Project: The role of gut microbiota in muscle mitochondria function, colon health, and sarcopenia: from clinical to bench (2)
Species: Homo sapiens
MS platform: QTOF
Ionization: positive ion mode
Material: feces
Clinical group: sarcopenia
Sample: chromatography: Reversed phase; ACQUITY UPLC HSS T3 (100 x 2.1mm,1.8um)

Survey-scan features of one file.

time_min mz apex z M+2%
1.62 151.123 3.9e2 - -
1.63 70.981 1.0e3 - -
1.63 312.145 9.0e2 - -
1.63 141.040 8.3e2 - -
1.63 481.187 7.5e2 - -
1.63 192.102 7.2e2 - -
1.63 145.008 6.7e2 - -
1.63 124.039 6.0e2 - -
1.63 254.139 5.4e2 - -
1.63 257.150 5.3e2 - -
1.63 289.939 5.0e2 - -
1.63 177.948 4.8e2 - -
1.63 288.190 4.4e2 - -
1.63 290.139 4.3e2 - -
1.63 311.161 3.8e2 - -
1.63 298.164 3.2e2 - -
1.63 263.105 3.1e2 - -
1.63 168.064 2.8e2 - -
1.63 76.076 2.6e2 - -
1.63 336.162 2.5e2 - -
1.64 150.092 1.5e3 - -
1.64 223.108 8.1e2 - -
1.64 278.138 7.4e2 - -
1.64 315.189 5.7e2 - -
1.64 251.102 5.6e2 - -
1.64 234.076 5.6e2 - -
1.64 200.139 5.0e2 - -
1.64 136.923 4.9e2 - -
1.64 258.135 4.2e2 - -
1.64 191.022 3.9e2 - -
1.64 126.998 3.8e2 - -
1.64 273.181 3.6e2 - -
1.64 296.114 3.5e2 - -
1.64 96.961 3.3e2 - -
1.64 190.988 3.3e2 - -
1.64 304.119 3.2e2 - -
1.65 152.070 5.5e2 - -
1.65 240.087 3.4e2 - -
1.65 70.942 3.2e2 - -
1.65 175.028 8.5e2 - -
